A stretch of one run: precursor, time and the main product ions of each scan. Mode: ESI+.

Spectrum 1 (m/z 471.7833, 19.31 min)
[200.9531,72.9] / [202.1629,22.8] / [214.9704,19.8] / [220.9374,59.9] / [221.2392,19.1] / [226.9497,95.7] / [232.8473,21.0] / [240.1377,22.8] / [240.9618,32.1] / [246.9483,27.1] / [250.1702,27.1] / [254.8845,18.5] / [267.9166,31.5] / [268.9072,26.5] / [275.1382,19.1] / [284.1768,42.0] / [287.8177,22.8] / [294.9206,100.0] / [296.8145,21.6] / [300.8899,19.8] / [302.8484,22.2] / [320.8107,22.2] / [336.9132,20.4] / [336.9290,27.1] / [373.0070,19.8] / [380.9754,22.2] / [381.7831,25.9] / [386.0116,20.4] / [391.2383,21.0] / [394.8802,24.1] / [399.8143,28.4] / [408.8732,29.6] / [413.2788,31.5] / [422.9367,21.6] / [469.3399,61.1] / [469.3685,25.9]

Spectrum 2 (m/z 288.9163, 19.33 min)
[197.0159,20.2] / [202.0171,27.9] / [205.9458,14.7] / [206.9290,14.7] / [207.8262,7.8] / [208.0381,10.1] / [211.2141,17.1] / [212.9619,24.8] / [215.1904,14.7] / [220.9340,100.0] / [220.9501,17.8] / [222.9365,20.2] / [223.8837,8.5] / [227.0534,17.8] / [229.1033,20.9] / [230.0016,17.1] / [231.0428,27.1] / [232.9290,10.1] / [232.9454,21.7] / [234.8651,19.4] / [241.1778,20.9] / [243.0858,17.1] / [243.1860,14.7] / [245.1115,27.9] / [247.0421,9.3] / [247.2250,24.0] / [254.1470,19.4] / [254.2202,20.2] / [269.0478,20.2] / [269.1834,10.9] / [270.2242,20.9] / [272.1653,9.3] / [287.2172,17.8]

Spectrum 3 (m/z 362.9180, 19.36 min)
[197.1908,37.9] / [198.9264,20.0] / [210.8849,17.1] / [216.9027,20.7] / [218.8627,30.0] / [223.8860,23.6] / [225.0534,30.0] / [225.9154,18.6] / [226.8804,22.1] / [226.8920,19.3] / [226.9381,18.6] / [226.9595,100.0] / [228.8909,19.3] / [237.0213,20.7] / [238.9223,21.4] / [240.8926,17.9] / [242.0487,22.1] / [245.8814,25.7] / [262.0211,20.7] / [264.8784,19.3] / [271.1485,19.3] / [274.9376,22.9] / [274.9808,19.3] / [282.9191,17.1] / [292.8691,35.0] / [294.9003,21.4] / [294.9450,19.3] / [295.9659,22.1] / [301.2112,27.9] / [301.8758,19.3] / [302.8793,22.1] / [304.8914,22.9] / [327.0482,18.6] / [330.2090,24.3] / [333.1251,18.6] / [347.3154,17.9]

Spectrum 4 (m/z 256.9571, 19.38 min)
[195.1062,100.0] / [197.9646,66.7] / [198.9588,61.9] / [199.1337,66.7] / [200.0264,83.3] / [202.8753,66.7] / [204.1528,28.6] / [207.1823,40.5] / [209.1634,78.6] / [210.0876,59.5] / [213.0334,42.9] / [214.8066,26.2] / [215.0377,47.6] / [235.9526,42.9] / [236.9883,52.4] / [237.1486,66.7] / [240.0973,52.4] / [253.2107,26.2] / [255.1338,71.4]

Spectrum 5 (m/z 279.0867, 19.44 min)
[196.0095,13.8] / [196.9257,7.4] / [197.7751,6.4] / [199.0279,9.4] / [200.0052,12.8] / [201.0505,99.5] / [201.0676,38.4] / [201.1282,12.3] / [202.0516,36.4] / [203.0039,17.7] / [203.0694,10.3] / [204.0063,7.9] / [204.1156,7.4] / [205.0374,9.4] / [208.8846,12.3] / [208.8956,14.8] / [213.0289,13.3] / [216.0896,11.3] / [217.1958,10.8] / [219.0603,100.0] / [219.0973,9.4] / [221.0821,10.8] / [221.1163,14.8] / [221.1345,11.8] / [221.1481,17.2] / [222.7868,6.4] / [236.0302,12.8] / [238.9601,15.3] / [240.9140,9.4] / [243.1669,14.8] / [250.0491,11.8] / [251.9092,8.9] / [252.9720,10.3] / [260.9023,6.4]

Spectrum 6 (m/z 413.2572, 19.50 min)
[195.1767,40.9] / [207.1062,63.7] / [210.9183,39.4] / [218.9025,40.9] / [226.9104,42.4] / [229.2917,50.0] / [232.9090,97.0] / [232.9384,39.4] / [247.0349,47.0] / [271.1636,39.4] / [274.9452,39.4] / [275.1686,40.9] / [275.8979,40.9] / [278.8953,100.0] / [278.9268,51.5] / [285.0344,48.5] / [302.0513,40.9] / [303.8471,45.5] / [304.8246,40.9] / [319.9038,40.9] / [320.0051,42.4] / [321.9221,42.4] / [323.8586,45.5] / [337.9198,39.4] / [340.8725,40.9] / [345.0710,37.9] / [345.0881,42.4] / [346.9076,54.6] / [347.2669,47.0] / [350.6613,53.0] / [356.1866,50.0] / [357.2853,37.9] / [367.8394,40.9] / [386.8452,39.4] / [387.8394,39.4] / [397.2984,44.0]

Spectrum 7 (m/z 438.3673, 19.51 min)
[210.1808,10.2] / [212.0269,14.8] / [216.9229,10.5] / [225.2164,9.5] / [226.9437,18.5] / [230.8241,10.8] / [230.9548,10.5] / [232.9047,16.6] / [236.9273,18.8] / [236.9765,10.5] / [239.1493,100.0] / [240.1353,9.2] / [240.1506,11.7] / [244.9964,9.8] / [248.0633,9.5] / [277.0051,10.2] / [278.0481,10.5] / [287.9103,10.2] / [288.9149,19.4] / [301.2097,18.2] / [304.2395,10.2] / [306.1516,12.6] / [321.8864,10.2] / [322.8914,22.8] / [332.9909,9.8] / [338.8499,11.4] / [342.1568,9.8] / [348.1689,10.2] / [368.8326,16.3] / [371.1665,11.1] / [371.9700,11.1] / [381.9403,13.2] / [389.3572,10.8] / [391.8502,10.8] / [392.1078,9.8] / [401.1806,9.5]

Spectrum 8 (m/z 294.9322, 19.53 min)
[204.1768,19.5] / [208.8824,21.9] / [221.1185,21.1] / [222.8633,22.8] / [225.0461,43.9] / [225.0648,23.6] / [226.0488,28.5] / [226.8920,21.9] / [226.9531,100.0] / [228.0140,11.4] / [239.1447,20.3] / [251.0062,23.6] / [252.8722,24.4] / [255.2145,10.6] / [262.9536,9.8] / [266.8978,13.0] / [268.2349,13.0] / [268.2549,9.8] / [269.1533,17.9] / [276.2285,23.6] / [282.9783,17.9] / [292.2513,30.1] / [293.0473,21.9] / [293.2806,15.4]

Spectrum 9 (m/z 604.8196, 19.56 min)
[213.9593,26.8] / [216.9207,30.9] / [220.9296,43.1] / [226.9530,100.0] / [256.9568,33.3] / [266.9078,24.4] / [276.8879,29.3] / [294.9217,31.7] / [303.9192,24.4] / [306.0632,24.4] / [306.8698,26.0] / [333.0644,28.5] / [360.9083,39.8] / [369.8920,35.8] / [386.8753,26.0] / [398.1479,28.5] / [398.8874,24.4] / [400.9247,30.1] / [403.0126,26.8] / [403.6988,25.2] / [412.8075,26.8] / [425.0138,25.2] / [427.2827,29.3] / [451.8030,25.2] / [458.8749,26.0] / [466.8619,41.5] / [468.8712,28.5] / [472.3547,26.0] / [473.7897,25.2] / [485.8812,34.2] / [498.9488,25.2] / [521.8276,30.1] / [536.8518,53.7] / [537.8452,34.2] / [539.8176,30.1] / [565.9803,25.2]

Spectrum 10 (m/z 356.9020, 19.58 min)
[194.9351,18.6] / [195.9731,18.6] / [196.0588,19.4] / [204.0697,18.6] / [205.1097,21.7] / [215.9456,27.1] / [220.9308,52.0] / [220.9608,35.7] / [220.9691,37.2] / [228.9650,25.6] / [232.9010,19.4] / [237.9744,18.6] / [240.9757,23.3] / [241.0423,27.1] / [245.9174,17.8] / [255.9805,20.2] / [260.9319,19.4] / [260.9591,18.6] / [260.9852,34.1] / [286.1441,17.1] / [288.9207,100.0] / [297.0809,17.8] / [308.9059,17.1] / [314.9537,17.8] / [321.3291,22.5] / [322.3067,23.3] / [324.3354,20.2] / [325.1740,17.8] / [343.2336,30.2] / [345.3441,17.1] / [347.2298,17.1] / [354.3227,27.1] / [355.1386,22.5] / [355.2166,30.2] / [355.2829,20.2] / [355.3781,24.0]

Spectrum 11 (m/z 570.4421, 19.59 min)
[198.9580,15.8] / [226.9555,90.9] / [242.9259,11.1] / [246.9459,11.4] / [255.9462,11.1] / [312.7991,13.1] / [334.8079,21.8] / [334.8992,12.1] / [336.7967,13.4] / [354.8070,11.1] / [356.9105,17.4] / [361.0363,11.4] / [368.8799,13.4] / [371.2315,100.0] / [372.2210,19.1] / [372.2336,12.8] / [374.9134,12.4] / [377.9458,11.1] / [388.9210,18.5] / [390.8660,16.4] / [408.7958,16.1] / [426.8004,12.8] / [434.8522,13.4] / [444.7321,12.1] / [456.9250,14.1] / [464.9105,13.4] / [471.7838,22.8] / [471.8209,18.1] / [484.0642,12.1] / [489.8004,22.8] / [489.8710,12.4] / [495.8754,11.7] / [498.3608,12.1] / [510.8755,19.5] / [520.0806,12.4] / [530.9026,12.8]

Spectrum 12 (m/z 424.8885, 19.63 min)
[196.9214,10.6] / [212.0692,10.6] / [220.9376,79.1] / [221.9377,22.1] / [224.9271,15.2] / [234.9402,11.4] / [239.1518,100.0] / [240.1512,24.7] / [240.1756,10.6] / [242.8304,11.0] / [242.8934,11.0] / [245.1158,17.9] / [246.2224,10.6] / [254.9431,11.4] / [270.9922,10.6] / [271.8144,12.2] / [273.1460,10.6] / [283.8983,11.4] / [288.9241,56.2] / [288.9684,10.6] / [289.9228,22.1] / [291.0565,13.7] / [296.8764,18.2] / [302.9246,11.8] / [310.9081,12.2] / [316.9073,12.5] / [318.8834,11.4] / [323.3282,19.8] / [339.9715,13.3] / [386.8903,12.9] / [388.9888,11.4] / [393.1967,13.3] / [410.9187,14.5] / [411.7942,12.2] / [417.1107,14.1] / [423.3505,13.7]

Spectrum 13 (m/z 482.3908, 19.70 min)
[200.9524,13.2] / [202.9036,11.9] / [204.9102,13.6] / [216.1075,11.5] / [219.8842,12.3] / [220.8796,11.9] / [222.9524,11.1] / [226.8874,14.4] / [234.8886,11.5] / [242.1647,17.7] / [251.9165,11.5] / [257.3244,11.9] / [278.9908,13.6] / [283.1705,100.0] / [284.1710,21.4] / [284.1847,16.9] / [288.9126,23.9] / [294.8819,14.8] / [297.8756,11.9] / [301.2032,12.8] / [303.8170,11.9] / [303.8338,12.3] / [334.9380,11.9] / [344.8919,11.9] / [353.3034,11.9] / [354.9021,11.5] / [368.7765,11.1] / [378.9374,11.1] / [384.9321,15.6] / [410.7852,13.6] / [412.8946,14.8] / [414.3734,11.5] / [422.9524,11.5] / [428.8536,11.1] / [431.0215,11.5] / [460.9825,11.5]

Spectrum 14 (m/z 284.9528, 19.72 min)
[195.0912,22.8] / [196.9193,34.7] / [198.9545,18.8] / [200.9220,21.8] / [201.1586,30.7] / [201.9323,33.7] / [203.9428,17.8] / [205.1952,17.8] / [208.9797,24.8] / [209.1169,24.8] / [217.0943,21.8] / [223.0782,27.7] / [223.1628,29.7] / [224.9592,28.7] / [226.9381,17.8] / [226.9681,16.8] / [227.1180,30.7] / [232.1493,21.8] / [234.0852,28.7] / [237.0849,25.7] / [238.1373,27.7] / [240.9876,28.7] / [242.9688,19.8] / [244.8958,41.6] / [249.8749,25.7] / [250.1798,31.7] / [250.2186,24.8] / [251.1813,100.0] / [251.2043,51.5] / [265.8983,21.8] / [269.2537,25.7] / [276.9286,29.7]

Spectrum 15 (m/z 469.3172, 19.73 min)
[200.9533,29.4] / [206.8970,20.1] / [208.8829,41.8] / [211.8931,13.4] / [226.9510,55.7] / [234.9144,13.4] / [262.9265,57.2] / [266.9178,13.4] / [279.9453,13.9] / [282.8804,14.4] / [283.1762,100.0] / [283.1932,27.8] / [288.9258,18.6] / [289.9242,15.0] / [292.1465,19.6] / [294.9161,22.2] / [294.9322,35.1] / [295.1511,19.1] / [305.8463,15.0] / [307.1863,20.6] / [322.9474,15.5] / [324.9615,16.0] / [330.8101,16.0] / [330.8797,16.5] / [330.9269,21.1] / [334.9212,13.9] / [336.8047,20.1] / [355.9156,29.9] / [358.8988,14.4] / [366.7978,16.5] / [367.8129,14.4] / [409.6877,17.0] / [417.8446,20.1] / [421.8512,19.1] / [422.8989,20.1] / [441.4476,15.0]

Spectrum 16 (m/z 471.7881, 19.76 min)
[200.9564,100.0] / [201.9540,13.6] / [208.9155,12.7] / [210.1853,13.1] / [219.1766,12.2] / [226.8920,23.5] / [240.1614,11.7] / [248.9441,15.5] / [259.9191,12.2] / [268.0669,11.7] / [268.9022,14.1] / [280.9066,12.2] / [283.2196,16.0] / [288.9268,11.7] / [292.9236,21.1] / [294.9238,42.7] / [298.8222,12.2] / [301.8119,15.0] / [308.9059,12.2] / [311.2780,15.5] / [313.3177,11.7] / [325.9087,12.2] / [331.9268,29.6] / [336.8654,12.7] / [353.8388,14.1] / [361.9123,14.1] / [368.9059,16.9] / [403.8894,12.2] / [409.8457,14.6] / [411.8563,13.6] / [413.9217,23.0] / [414.2720,16.9] / [423.9037,14.1] / [433.8547,12.7] / [444.8021,13.1] / [469.3287,57.3]

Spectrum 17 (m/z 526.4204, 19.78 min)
[226.9547,23.9] / [226.9640,19.3] / [237.0543,9.8] / [250.9213,10.5] / [255.8972,9.8] / [267.8940,9.8] / [269.9323,9.8] / [275.9003,22.1] / [280.9015,9.8] / [294.6795,16.5] / [294.9345,10.9] / [303.8018,12.6] / [312.8329,11.2] / [315.2282,11.2] / [327.1811,16.5] / [327.2025,100.0] / [327.2234,14.0] / [330.8351,10.2] / [340.9375,10.9] / [356.8080,10.2] / [364.9619,16.1] / [375.9189,12.3] / [384.8575,16.5] / [387.8544,10.9] / [410.9062,11.2] / [415.8954,11.2] / [422.2663,10.5] / [428.9678,11.9] / [457.8163,10.9] / [461.0609,12.3] / [464.8111,12.6] / [469.3243,14.7] / [478.9483,11.9] / [484.2663,10.9] / [523.5950,20.7] / [526.4279,19.3]

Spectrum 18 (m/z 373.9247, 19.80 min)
[194.9373,19.8] / [195.0976,22.3] / [196.0845,24.8] / [197.1255,19.0] / [204.9168,22.3] / [210.1542,19.8] / [215.0804,26.4] / [217.0785,22.3] / [220.8614,25.6] / [220.9364,26.4] / [223.0942,19.0] / [236.9035,20.7] / [236.9742,19.0] / [239.0074,22.3] / [252.9112,20.7] / [254.9773,35.5] / [254.9920,21.5] / [255.1289,25.6] / [260.9344,23.1] / [260.9740,19.8] / [268.1020,24.8] / [268.2599,23.1] / [272.8400,21.5] / [273.9142,22.3] / [274.9351,24.0] / [276.2896,20.7] / [277.1121,24.0] / [287.8813,100.0] / [292.8613,24.0] / [304.8929,20.7] / [320.8930,20.7] / [322.9612,25.6] / [331.9204,49.6] / [332.9602,21.5] / [342.8792,22.3] / [345.9702,24.0]

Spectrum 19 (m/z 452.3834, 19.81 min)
[203.0999,11.6] / [216.8598,14.7] / [226.8989,12.9] / [226.9911,12.9] / [229.8623,12.5] / [239.1509,100.0] / [240.1448,12.1] / [246.9435,11.6] / [260.9280,22.4] / [273.8978,16.8] / [283.1766,14.2] / [284.8070,11.6] / [286.9297,18.1] / [288.8904,13.8] / [288.9308,19.8] / [294.9397,12.9] / [296.3136,12.1] / [310.8703,11.6] / [314.9161,18.5] / [315.9842,15.9] / [321.9249,13.4] / [337.2504,13.8] / [350.9852,15.1] / [351.8404,18.1] / [356.9095,17.2] / [368.8353,14.7] / [375.8120,14.7] / [382.2403,11.6] / [384.1642,12.9] / [385.1940,11.6] / [389.8467,14.7] / [390.9810,12.5] / [408.7834,17.7] / [411.9464,12.1] / [424.8663,15.1] / [436.2589,18.5]

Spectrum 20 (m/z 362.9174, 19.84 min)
[203.8904,26.1] / [206.8981,25.2] / [209.9124,29.6] / [210.1010,20.9] / [213.1875,24.4] / [215.1320,31.3] / [215.8556,22.6] / [221.0935,21.7] / [225.0143,23.5] / [225.0465,22.6] / [225.0615,48.7] / [225.8992,27.0] / [225.9131,22.6] / [226.9491,100.0] / [227.9100,23.5] / [236.9365,22.6] / [243.9385,24.4] / [249.0480,24.4] / [251.0450,22.6] / [259.1990,26.1] / [260.8949,25.2] / [270.9569,24.4] / [279.9248,21.7] / [286.9474,21.7] / [296.9543,34.8] / [298.8778,23.5] / [306.3364,22.6] / [306.9503,21.7] / [312.9466,25.2] / [313.0360,25.2] / [316.8338,21.7] / [316.9646,28.7] / [322.0045,21.7] / [333.1166,21.7] / [349.0578,21.7] / [361.2166,21.7]

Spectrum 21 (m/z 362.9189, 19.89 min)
[195.0377,26.6] / [200.8591,19.4] / [212.1004,26.6] / [216.9274,25.0] / [224.9730,27.4] / [225.0534,19.4] / [226.8896,20.2] / [226.9514,100.0] / [226.9681,21.0] / [227.9539,16.9] / [228.9140,26.6] / [231.1987,22.6] / [236.8823,20.2] / [244.9077,50.8] / [246.9723,21.8] / [250.9310,24.2] / [253.9237,28.2] / [260.8924,18.5] / [267.9040,18.5] / [272.9967,24.2] / [275.8775,21.8] / [281.0682,25.0] / [292.9425,20.2] / [294.8793,19.4] / [294.8977,25.8] / [295.8553,21.0] / [302.9139,18.5] / [302.9406,20.2] / [315.2092,18.5] / [318.8970,21.8] / [321.8864,18.5] / [321.9716,17.7] / [328.0983,21.8] / [349.1350,17.7] / [354.0721,21.0] / [360.3299,44.4]

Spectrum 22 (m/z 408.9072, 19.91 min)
[195.1173,80.6] / [195.1281,100.0] / [196.1278,79.6] / [196.1510,33.3] / [199.1661,26.9] / [200.9111,24.1] / [204.9579,29.6] / [222.1804,51.9] / [224.9248,25.0] / [226.0534,24.1] / [263.0529,25.0] / [266.8802,26.9] / [272.9372,44.4] / [274.9427,25.9] / [275.9386,25.9] / [280.2322,26.9] / [282.8907,33.3] / [298.9546,26.9] / [302.9592,29.6] / [303.3083,23.1] / [307.8843,23.1] / [309.8509,25.9] / [311.2186,28.7] / [316.8801,28.7] / [319.9377,26.9] / [320.9341,25.9] / [338.9759,25.9] / [340.9997,25.9] / [346.3575,28.7] / [347.9861,24.1] / [351.9093,29.6] / [359.1192,23.1] / [361.3708,25.0] / [378.9344,32.4] / [390.0522,31.5] / [407.3299,36.1]

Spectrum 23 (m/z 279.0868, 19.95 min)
[198.9372,5.7] / [201.0460,100.0] / [201.2259,3.4] / [202.0149,8.0] / [202.0541,6.8] / [202.0932,7.3] / [203.0014,12.3] / [203.1435,5.2] / [205.0198,5.9] / [209.0815,6.1] / [209.2121,4.1] / [213.0557,5.5] / [216.0445,5.9] / [218.0879,3.6] / [219.0566,18.0] / [219.0787,11.6] / [219.8978,5.5] / [220.0454,8.9] / [220.0600,8.2] / [220.1771,5.5] / [221.1231,3.9] / [222.9342,4.8] / [234.0775,7.1] / [234.9660,5.9] / [235.1655,7.7] / [236.0349,6.8] / [242.0058,4.1] / [245.0971,8.4] / [247.0830,5.0] / [248.0344,6.1] / [248.1043,6.6] / [260.2277,7.3] / [267.7237,3.2] / [271.2004,4.1] / [277.1809,4.1]

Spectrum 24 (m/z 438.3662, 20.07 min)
[195.1228,12.6] / [204.9168,6.7] / [216.9252,10.3] / [217.1890,7.2] / [226.9542,6.5] / [230.1757,6.3] / [232.9092,30.7] / [235.1185,6.7] / [236.9011,8.1] / [239.1487,100.0] / [240.1549,19.1] / [240.1685,6.7] / [242.9545,7.4] / [244.9538,14.6] / [253.0451,6.7] / [288.9658,7.0] / [298.1452,6.7] / [300.8980,9.4] / [301.2141,11.4] / [304.8911,12.1] / [305.9240,6.5] / [306.8498,11.4] / [316.8665,8.5] / [318.8779,15.5] / [322.8745,13.0] / [322.8876,10.5] / [328.0151,7.0] / [333.2871,6.5] / [365.8937,10.3] / [365.9159,7.2] / [371.1609,20.2] / [377.9092,13.9] / [377.9372,12.1] / [381.9291,10.3] / [381.9473,15.9] / [423.3113,6.5]

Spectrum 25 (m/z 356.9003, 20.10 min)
[202.0715,10.6] / [204.9059,8.0] / [208.1176,8.7] / [211.1384,8.0] / [211.9544,16.3] / [216.9162,8.0] / [220.9339,100.0] / [221.9593,8.0] / [229.0831,7.4] / [240.9865,13.1] / [243.0666,9.9] / [249.2848,9.6] / [254.2616,11.2] / [255.9732,8.7] / [256.2230,10.9] / [258.9846,8.3] / [262.9660,8.0] / [274.8741,8.7] / [274.9528,9.6] / [277.9000,11.2] / [278.1298,7.4] / [279.2388,9.9] / [288.9242,23.7] / [288.9356,16.0] / [290.9077,8.7] / [298.9466,9.3] / [302.1391,8.7] / [307.0924,8.7] / [311.9211,9.0] / [321.3112,8.3] / [322.8264,9.3] / [323.9219,7.4] / [324.2141,7.7] / [324.2609,10.6] / [338.3393,20.8] / [340.3526,8.7]

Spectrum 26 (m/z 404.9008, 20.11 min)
[200.9515,100.0] / [203.0323,19.8] / [203.1871,19.1] / [205.1974,22.9] / [210.1342,27.5] / [226.9012,18.3] / [230.8869,18.3] / [238.0476,21.4] / [245.1498,18.3] / [249.9015,24.4] / [258.9673,17.6] / [259.1497,24.4] / [268.2650,25.2] / [269.9575,21.4] / [270.0128,25.2] / [272.8652,19.1] / [278.1757,22.9] / [278.8954,38.9] / [278.9831,27.5] / [279.8787,18.3] / [281.9929,21.4] / [288.9235,38.9] / [289.9033,19.1] / [293.8917,21.4] / [297.1364,22.9] / [301.2086,19.8] / [318.9244,19.8] / [334.9066,40.5] / [339.2465,26.0] / [339.9235,23.7] / [342.8877,19.8] / [344.9971,26.7] / [354.9108,18.3] / [367.0031,24.4] / [382.1805,22.1] / [388.7413,34.4]
